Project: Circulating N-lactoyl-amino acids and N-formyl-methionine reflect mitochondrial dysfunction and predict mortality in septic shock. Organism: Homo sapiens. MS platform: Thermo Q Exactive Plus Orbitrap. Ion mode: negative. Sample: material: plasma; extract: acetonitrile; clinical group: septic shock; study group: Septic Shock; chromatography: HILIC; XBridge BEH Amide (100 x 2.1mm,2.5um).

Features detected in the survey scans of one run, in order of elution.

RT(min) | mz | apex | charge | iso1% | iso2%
4.67 | 431.985 | 7.8e4 | - | - | -
4.67 | 361.007 | 6.7e4 | - | - | -
4.67 | 372.021 | 3.4e4 | - | - | -
4.69 | 324.094 | 2.8e5 | 1 | 13 | -
4.69 | 213.113 | 1.5e5 | - | - | -
4.69 | 201.113 | 1.5e5 | - | - | -
4.69 | 93.010 | 1.5e5 | - | - | -
4.69 | 226.058 | 9.9e4 | - | - | -
4.69 | 181.009 | 9.5e4 | - | - | -
4.69 | 451.988 | 7.3e4 | - | - | -
4.69 | 100.986 | 5.0e4 | - | - | -
4.69 | 225.088 | 3.8e4 | - | - | -
4.69 | 456.003 | 3.0e4 | - | - | -
4.73 | 599.050 | 1.8e5 | 1 | 28 | -
4.73 | 490.072 | 1.4e5 | - | - | -
4.73 | 533.078 | 8.2e4 | - | - | -
4.73 | 244.006 | 7.6e4 | - | - | -
4.73 | 132.020 | 5.6e4 | - | - | -
4.73 | 173.093 | 4.2e4 | - | - | -
4.75 | 577.068 | 5.1e5 | 1 | 22 | -
4.75 | 204.014 | 4.6e5 | - | - | -
4.75 | 199.098 | 2.8e5 | - | - | -
4.75 | 214.102 | 2.5e5 | - | - | -
4.75 | 171.041 | 2.2e5 | - | - | -
4.75 | 189.077 | 1.9e5 | - | - | -
4.75 | 403.122 | 1.1e5 | - | - | -
4.75 | 266.014 | 9.3e4 | - | - | -
4.75 | 845.197 | 9.0e4 | - | - | -
4.75 | 211.002 | 8.9e4 | - | - | -
4.75 | 867.178 | 7.6e4 | - | - | -
4.75 | 283.078 | 6.9e4 | - | - | -
4.75 | 199.072 | 5.8e4 | - | - | -
4.75 | 139.032 | 5.2e4 | - | - | -
4.75 | 139.020 | 4.5e4 | - | - | -
4.75 | 327.069 | 3.5e4 | - | - | -
4.75 | 804.071 | 3.2e4 | - | - | -
4.77 | 182.025 | 4.3e5 | - | - | -
4.77 | 468.171 | 1.8e5 | - | - | -
4.77 | 322.065 | 1.5e5 | - | - | -
4.77 | 338.060 | 8.2e4 | - | - | -
